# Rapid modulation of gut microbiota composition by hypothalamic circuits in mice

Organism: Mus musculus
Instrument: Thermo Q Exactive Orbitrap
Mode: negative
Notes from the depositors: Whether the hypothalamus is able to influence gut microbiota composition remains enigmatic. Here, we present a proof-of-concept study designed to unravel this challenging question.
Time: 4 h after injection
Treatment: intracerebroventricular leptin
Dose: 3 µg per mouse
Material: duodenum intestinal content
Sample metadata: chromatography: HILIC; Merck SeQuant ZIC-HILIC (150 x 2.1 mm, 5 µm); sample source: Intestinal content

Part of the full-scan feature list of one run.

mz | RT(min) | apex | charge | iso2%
769.5059 | 4.13 | 1.4e5 | 1 | -
389.1456 | 4.13 | 9.9e4 | - | -
140.0114 | 4.13 | 8.1e4 | - | -
225.0079 | 4.13 | 5.9e4 | - | -
401.1828 | 4.13 | 3.9e4 | - | -
797.5363 | 4.13 | 3.8e4 | - | -
151.0161 | 4.13 | 3.1e4 | - | -
244.9858 | 4.13 | 2.7e4 | - | -
93.0086 | 4.19 | 8.1e5 | - | -
132.9931 | 4.19 | 8.1e5 | - | -
515.2677 | 4.19 | 5.6e5 | 1 | -
176.0572 | 4.19 | 3.2e5 | - | -
204.0884 | 4.19 | 2.8e5 | - | -
229.0098 | 4.19 | 8.7e4 | - | -
247.0399 | 4.19 | 7.0e4 | - | -
599.3042 | 4.19 | 6.6e4 | - | -
527.2677 | 4.19 | 6.4e4 | - | -
557.3356 | 4.19 | 5.9e4 | - | -
663.3753 | 4.19 | 5.3e4 | - | -
525.2696 | 4.19 | 5.2e4 | - | -
327.1676 | 4.19 | 4.5e4 | - | -
170.0550 | 4.19 | 4.4e4 | - | -
453.3056 | 4.19 | 3.6e4 | - | -
178.0521 | 4.19 | 3.2e4 | - | -
134.8662 | 4.24 | 8.0e5 | - | -
346.1622 | 4.24 | 2.0e5 | - | -
242.0672 | 4.24 | 1.6e5 | - | -
209.0673 | 4.24 | 1.6e5 | - | -
199.0383 | 4.24 | 1.6e5 | - | -
179.0360 | 4.24 | 8.1e4 | - | -
385.1731 | 4.24 | 8.1e4 | - | -
91.9907 | 4.24 | 7.8e4 | - | -
542.3144 | 4.24 | 7.6e4 | - | -
136.0528 | 4.24 | 4.8e4 | - | -
540.2996 | 4.24 | 4.7e4 | - | -
129.0320 | 4.24 | 4.4e4 | - | -
163.9093 | 4.24 | 3.5e4 | - | -
88.0045 | 4.24 | 3.5e4 | - | -
128.9609 | 4.24 | 2.8e4 | - | -
373.1731 | 4.29 | 8.8e5 | 1 | -
